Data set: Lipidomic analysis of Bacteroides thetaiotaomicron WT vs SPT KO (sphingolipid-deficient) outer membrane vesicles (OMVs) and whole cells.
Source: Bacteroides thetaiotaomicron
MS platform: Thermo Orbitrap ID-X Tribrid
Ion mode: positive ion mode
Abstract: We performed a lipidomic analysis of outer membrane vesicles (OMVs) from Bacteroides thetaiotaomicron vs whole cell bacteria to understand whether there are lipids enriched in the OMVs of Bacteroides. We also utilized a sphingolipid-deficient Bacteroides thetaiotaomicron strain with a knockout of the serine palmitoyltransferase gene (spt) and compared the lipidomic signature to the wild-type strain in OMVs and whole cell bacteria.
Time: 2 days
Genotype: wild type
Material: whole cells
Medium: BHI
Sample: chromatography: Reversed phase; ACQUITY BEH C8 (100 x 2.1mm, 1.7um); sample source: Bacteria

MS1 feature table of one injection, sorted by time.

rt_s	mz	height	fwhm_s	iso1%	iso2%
463	1290.886	4.2e5	2	193	-
463	1469.999	3.4e5	4	71	-
463	1378.938	3.2e5	2	148	-
463	992.134	3.1e5	2	85	-
463	1389.930	2.4e5	2	155	-
463	1477.081	2.3e5	3	84	-
463	1313.369	2.2e5	2	108	-
463	1305.418	2.2e5	2	112	-
463	1257.897	1.9e5	3	88	-
463	1310.361	1.9e5	2	-	-
463	734.533	1.9e5	3	-	-
463	1299.980	1.8e5	3	-	-
463	1364.406	1.8e5	2	153	-
463	1321.853	1.7e5	2	-	-
463	1305.887	1.7e5	3	-	-
463	1405.941	1.7e5	2	-	-
463	1383.883	1.5e5	2	-	-
463	1381.947	1.5e5	3	-	-
463	795.502	1.5e5	5	-	-
463	1387.393	1.4e5	5	-	-
463	1400.921	1.3e5	3	133	-
463	1091.177	1.3e5	3	96	-
463	1370.953	1.2e5	3	202	-
463	1394.873	1.2e5	5	-	-
463	1489.475	9.2e4	5	-	-
463	631.492	8.4e4	2	-	-
463	987.662	7.6e4	2	-	-
464	1061.212	4.1e5	3	117	-
464	1282.904	2.5e5	2	182	-
464	1058.173	2.4e5	7	64	-
464	1356.926	2.2e5	3	80	-
464	1317.412	2.0e5	2	-	-
464	1232.936	1.9e5	3	101	-
464	724.513	1.3e5	5	-	-
464	1478.483	1.3e5	3	-	-
464	1046.681	3.4e5	6	119	-
464	1485.964	2.1e5	2	72	-
464	1344.937	2.1e5	5	-	-
464	1463.954	2.0e5	5	117	-
464	1083.194	1.7e5	6	66	-
464	535.472	1.6e5	7	-	-
464	1066.156	1.5e5	5	-	-
464	1398.917	1.5e5	3	-	-
464	1149.766	1.2e5	6	107	-
464	1478.986	1.1e5	2	-	-
464	662.480	9.4e4	5	-	-
464	1080.187	8.5e4	5	153	-
464	754.477	2.5e5	7	115	-
464	1474.943	1.6e5	5	97	-
464	1472.007	1.5e5	3	-	-
464	691.444	1.1e5	6	-	-
464	614.511	1.1e5	3	-	-
464	1483.428	1.1e5	2	-	-
464	1160.759	1.0e5	3	-	-
464	1491.980	9.7e4	5	-	-
464	1395.374	7.5e4	3	-	-
464	1430.954	7.5e4	2	-	-
464	919.503	7.4e4	6	-	-
465	1440.937	5.4e5	6	83	43
465	584.488	2.2e5	3	39	-
465	835.981	2.1e5	3	38	-
465	1134.733	1.9e5	4	189	-
465	1452.961	1.8e5	4	94	-
465	1145.724	1.7e5	2	132	-
465	655.537	1.2e5	2	-	-
465	525.452	1.2e5	6	-	-
465	1156.715	1.1e5	3	100	-
465	1154.209	1.1e5	6	-	-
465	668.520	1.0e5	2	-	-
465	1234.278	8.4e4	3	-	-
465	817.007	4.1e5	3	77	-
465	485.420	3.4e5	7	29	-
465	665.451	2.5e5	2	-	-
465	1343.934	2.2e5	7	-	-
465	1131.694	1.8e5	3	-	-
465	831.539	1.6e5	2	81	-
465	1463.450	1.2e5	2	-	-
465	1132.195	1.2e5	2	-	-
465	1142.685	1.1e5	3	-	-
466	827.998	2.0e5	3	68	-
466	1482.926	1.0e5	3	-	-
466	838.989	1.0e5	4	70	-
466	1490.977	9.8e4	4	-	-
466	1284.924	4.0e5	4	66	-
466	802.476	2.7e5	4	75	-
466	739.946	2.1e5	7	103	-
466	1456.902	2.1e5	4	93	-
466	522.452	1.9e5	3	41	-
466	1327.940	1.6e5	3	69	-
466	1120.202	1.6e5	3	129	-
466	769.424	1.3e5	4	-	-
466	1165.200	1.2e5	3	-	-
466	1449.423	1.2e5	2	98	-
466	1459.910	1.2e5	4	101	-
466	1438.431	1.2e5	3	59	-
466	1133.890	1.1e5	3	-	-
466	1069.666	9.8e4	3	-	-
466	1253.982	9.5e4	5	105	-
466	556.530	8.5e4	6	-	-
466	1409.989	8.3e4	3	-	-
466	751.438	8.2e4	4	-	-
466	814.470	7.6e4	4	-	-
466	299.258	4.4e5	3	14	-
466	1271.009	2.5e5	2	-	-
466	243.196	1.7e5	3	-	-
466	757.931	1.5e5	8	82	-
466	1431.968	1.4e5	3	74	-
466	1150.669	1.3e5	2	-	-
466	714.469	1.0e5	4	-	-
466	1053.690	9.3e4	3	-	-
466	1059.176	9.2e4	6	-	-
466	1076.646	9.2e4	7	110	-
466	651.954	9.2e4	5	-	-
466	821.951	8.8e4	4	-	-
466	1142.185	8.3e4	3	-	-
466	880.486	7.5e4	4	-	-
466	543.474	7.4e4	5	-	-
467	889.437	3.2e5	8	42	-
467	1190.984	2.5e5	4	70	-
467	827.466	2.0e5	8	53	-
467	1069.164	1.8e5	6	-	-
467	695.903	1.5e5	3	-	-
467	903.452	1.3e5	7	-	-
467	1131.193	1.2e5	4	-	-
467	965.423	1.1e5	5	-	-
467	565.466	9.3e4	7	-	-
467	747.928	9.3e4	4	83	-
467	1300.895	8.5e4	5	-	-
467	842.444	8.4e4	3	-	-
467	968.677	8.2e4	4	-	-
467	765.468	7.4e4	6	-	-
467	600.567	3.6e5	3	37	-
467	723.565	2.9e5	3	45	-
467	706.502	2.3e5	3	36	-
467	313.274	1.4e5	3	-	-
467	695.402	1.1e5	2	-	-
467	750.937	1.0e5	3	-	-
467	1177.967	9.9e4	2	-	-
467	1478.884	8.7e4	3	-	-
468	560.489	2.5e5	6	38	-
468	662.500	2.0e5	3	46	-
468	768.923	1.6e5	4	-	-
468	1337.860	1.0e5	2	-	-
468	1199.950	9.5e4	2	89	-
468	824.398	7.4e4	6	-	-
468	1048.909	4.9e5	3	75	25
468	565.444	4.2e5	4	38	-
468	469.416	1.4e5	6	-	-
468	686.476	1.3e5	3	44	-
468	951.407	1.2e5	8	-	-
468	368.389	9.5e4	2	-	-
468	257.211	4.2e5	3	15	-
468	991.815	3.2e5	2	69	25
468	650.951	2.5e5	5	82	-
468	925.711	1.1e5	4	64	-
468	710.579	1.0e5	3	-	-
468	778.366	9.5e4	4	-	-
468	846.354	8.4e4	4	-	-
468	538.447	8.2e4	5	-	-
468	536.476	7.7e4	2	-	-
468	759.385	7.4e4	4	-	-
469	606.449	3.5e5	4	40	-
469	661.942	9.7e4	5	89	-
469	1271.009	2.1e5	2	88	30
469	523.376	1.5e5	3	45	-
469	691.539	1.4e5	7	56	-
469	1291.929	1.4e5	2	76	-
469	669.924	1.2e5	4	-	-
469	1301.897	7.9e4	2	-	-
470	1275.963	4.3e5	2	-	-
470	730.463	4.2e5	5	36	16
470	733.429	3.4e5	3	-	-
470	671.458	2.8e5	3	42	-
470	737.544	2.3e5	4	44	-
470	795.399	1.7e5	3	38	-
470	627.463	1.2e5	2	-	-
470	809.415	1.1e5	4	-	-
470	752.445	9.8e4	4	-	-
470	1447.935	9.6e4	5	-	-
470	801.416	9.2e4	4	50	-
470	764.439	8.4e4	3	-	-
470	1328.893	7.8e4	2	84	-
470	702.436	7.4e4	3	-	-
470	724.474	9.8e4	3	-	-
470	743.446	9.0e4	5	80	-
470	686.962	8.5e4	2	-	-
470	739.446	8.1e4	2	-	-
470	598.487	5.8e5	6	23	-
470	746.428	3.2e5	6	36	-
470	570.473	1.8e5	3	-	-
470	768.410	1.5e5	7	-	-
470	674.476	9.9e4	6	43	-
470	640.587	9.4e4	3	52	-
471	1106.004	3.5e5	2	98	30
471	734.533	1.9e5	3	45	-
471	677.523	1.9e5	7	44	-
471	580.470	1.5e5	3	35	-
471	734.497	1.1e5	4	44	-
471	982.805	1.3e5	3	79	-
472	716.484	1.1e5	3	-	-
472	569.418	3.3e5	4	39	-
472	687.964	9.4e4	3	48	-
472	676.973	8.9e4	3	90	-
472	684.457	2.0e5	3	49	-
472	282.204	7.9e4	9	-	-
472	401.223	7.5e4	5	-	-
473	605.475	1.2e5	4	42	-
473	400.879	9.0e4	7	-	-
473	587.428	1.5e5	3	41	-
473	853.460	1.0e5	6	-	-
473	635.431	8.6e4	3	-	-
473	324.893	8.2e4	5	-	-
474	296.921	1.4e5	7	-	-
474	635.362	1.3e5	6	39	-
474	332.892	1.0e5	5	-	-
474	457.272	9.3e4	6	38	-
474	338.909	8.3e4	6	-	-
474	455.313	2.1e5	7	29	-
474	619.491	1.4e5	5	46	-
474	452.870	1.0e5	5	-	-
474	874.544	9.3e4	3	-	-
474	310.936	9.2e4	7	-	-
474	468.867	7.4e4	5	-	-
474	838.544	1.3e5	4	50	-
474	578.409	1.2e5	3	38	-
474	214.918	1.1e5	9	-	-
474	593.475	9.6e4	2	-	-
475	785.473	4.3e5	6	40	-
475	528.462	2.8e5	6	32	-
475	622.538	2.6e5	3	37	-
475	597.395	2.6e5	3	35	-
475	847.444	1.6e5	6	55	-
475	493.425	1.5e5	7	39	-
475	861.459	1.4e5	5	44	-
475	999.730	1.1e5	2	81	-
475	561.488	7.8e4	2	-	-
476	317.215	4.2e5	3	18	-
476	763.491	4.2e5	6	46	12
476	723.503	3.7e5	6	40	-
476	709.503	2.2e5	2	59	-
476	1139.853	2.0e5	2	68	-
476	777.507	1.8e5	6	42	-
476	799.489	1.6e5	5	43	-
476	720.495	1.4e5	2	63	-
476	679.573	1.2e5	3	34	-
476	600.556	1.2e5	3	40	-
476	1358.069	1.2e5	2	-	-
476	717.987	8.4e4	2	-	-
476	802.463	7.5e4	5	46	-
476	698.513	3.2e5	2	70	-
476	723.949	1.4e5	2	57	-
476	243.178	1.2e5	6	-	-
476	706.465	1.1e5	3	-	-
476	712.958	9.7e4	3	85	-
476	1034.739	9.1e4	2	-	-
476	1394.954	9.1e4	2	73	-
476	617.492	2.8e5	3	36	-
476	772.033	1.2e5	2	89	-
476	300.262	8.2e4	4	-	-
476	536.504	8.1e4	5	-	-
477	864.528	5.5e5	3	49	-
477	579.460	2.8e5	5	38	-
477	614.535	1.9e5	9	-	-
477	664.482	1.6e5	8	-	-
477	932.515	1.3e5	2	-	-
477	870.545	1.1e5	2	-	-
477	1041.688	1.0e5	2	-	-
477	1365.888	2.0e5	4	61	-
477	797.470	9.9e4	2	-	-
477	757.502	4.7e5	3	74	-
477	768.493	3.8e5	2	77	-
477	691.431	3.3e5	4	82	-
477	770.426	3.3e5	5	40	-
477	1027.155	2.4e5	4	80	-
477	832.396	2.1e5	4	-	-
477	566.551	1.9e5	3	51	-
477	1426.446	1.8e5	2	-	-
477	1498.031	1.8e5	2	-	-
477	1093.227	1.6e5	2	88	-
477	1437.936	1.4e5	2	-	-
477	572.489	1.4e5	2	-	-
477	1399.988	1.2e5	2	-	-
478	735.432	5.6e5	6	38	-
478	1285.929	5.3e5	4	-	-
478	1024.649	4.0e5	4	73	-
478	1418.462	3.4e5	2	-	-
478	818.381	3.4e5	5	44	-
478	1363.916	2.8e5	2	-	-
478	709.918	2.5e5	5	-	-
478	1082.236	2.2e5	4	128	-
478	1351.890	2.2e5	2	-	-
478	1211.912	1.6e5	4	58	-
478	1038.680	1.5e5	3	-	-
478	1058.642	1.5e5	2	-	-
478	1023.663	1.4e5	4	-	-
478	779.985	1.1e5	3	-	-
478	1340.898	5.1e5	4	88	-
478	1016.667	4.8e5	4	42	-
478	1349.384	4.6e5	3	-	-
478	670.954	4.5e5	3	-	-
478	698.426	4.2e5	4	-	-
478	1349.885	3.0e5	3	-	-
478	432.885	2.8e5	37	-	-
478	1342.404	2.6e5	4	-	-
478	1407.973	2.5e5	3	-	-
478	1418.965	1.8e5	2	-	-
478	1347.949	1.6e5	3	-	-
478	1342.901	1.3e5	2	-	-
478	344.715	1.2e5	4	-	-
478	1019.669	1.1e5	8	-	-
479	1335.598	3.7e5	2	-	-
479	1312.439	3.5e5	3	-	-
479	1352.925	3.3e5	3	90	-
479	694.972	3.0e5	6	92	-
479	1359.874	2.8e5	4	90	-
479	758.505	2.5e5	3	-	-
479	1355.428	2.3e5	4	139	-
479	997.692	2.0e5	3	106	-
479	1027.687	1.9e5	2	-	-
479	1208.907	1.9e5	2	-	-
479	363.688	1.5e5	4	-	-
479	1030.697	1.4e5	4	151	-
479	1357.947	1.4e5	2	-	-
479	1008.181	1.3e5	2	-	-
479	1108.755	1.3e5	4	209	-
479	324.991	1.2e5	2	-	-
479	324.986	1.2e5	2	-	-
479	1348.450	1.1e5	3	-	-
479	1399.489	1.0e5	4	-	-
479	1338.392	5.8e5	3	153	-
479	678.543	5.6e5	4	-	-
479	1286.931	5.0e5	4	37	-
479	1019.705	4.8e5	3	84	-
479	538.519	3.6e5	4	-	-
479	1320.254	3.3e5	2	51	-
479	709.417	3.3e5	5	-	-
479	1325.466	3.0e5	3	149	-
479	1358.071	2.9e5	2	69	-
479	1335.938	2.1e5	2	135	-
479	738.528	2.0e5	4	-	-
479	1332.413	1.9e5	3	179	-
479	1315.982	1.8e5	2	-	-
479	1327.914	1.6e5	3	-	-
479	1329.510	1.5e5	3	-	-
479	692.434	1.3e5	3	-	-
479	655.667	1.3e5	4	-	-
479	1023.247	1.2e5	3	-	-
479	216.603	1.2e5	2	-	-
479	751.418	1.1e5	7	-	-
479	758.416	9.7e4	4	-	-
479	1333.450	5.7e5	3	123	-
479	1016.165	5.4e5	4	47	-
479	1310.934	5.1e5	3	143	-
479	1341.902	4.1e5	4	-	-
479	1331.413	4.0e5	4	80	-
479	1013.157	3.9e5	4	96	-
479	1344.440	3.8e5	3	97	-
479	698.928	3.5e5	5	48	-
479	1320.589	3.2e5	3	214	-
479	1314.476	3.1e5	2	125	-
479	1325.575	2.9e5	3	-	-
479	688.924	2.9e5	2	-	-
479	1276.963	2.6e5	4	62	-
479	1328.013	2.5e5	3	-	-
479	539.523	2.2e5	3	-	-
479	1352.390	1.8e5	4	-	-
479	216.714	1.8e5	2	-	-
479	1407.474	1.7e5	4	86	-
479	1334.914	1.4e5	4	-	-
479	1378.864	1.3e5	4	-	-
479	1367.958	1.2e5	4	-	-
479	722.918	1.2e5	7	-	-
479	645.344	1.1e5	2	-	-
479	1031.699	1.1e5	4	-	-
479	434.882	1.0e5	13	-	-
480	1350.988	4.8e5	4	91	-
480	1205.998	3.7e5	2	72	-
480	1348.881	3.4e5	4	-	-
480	1024.148	2.9e5	4	-	-
480	1333.238	2.6e5	2	-	-
480	1028.189	2.4e5	3	-	-
480	1360.375	2.2e5	4	-	-
480	826.544	2.1e5	2	-	-
480	1345.911	1.8e5	4	-	-
480	1283.954	1.5e5	4	-	-
480	628.526	2.7e5	5	54	-
480	1014.160	2.6e5	3	-	-
480	1344.400	2.3e5	3	-	-
480	675.467	1.9e5	4	-	-
480	549.488	1.5e5	4	-	-
481	1468.968	3.6e5	4	-	-
481	1355.970	3.6e5	3	76	-
481	1170.886	3.5e5	3	66	-
481	1148.905	3.5e5	4	65	38
481	1470.975	1.8e5	4	-	-
481	1404.433	1.6e5	3	-	-
481	1314.934	1.5e5	4	123	-
481	742.970	5.2e5	3	98	-
481	1067.704	3.2e5	2	112	-
481	1001.193	2.9e5	4	66	-
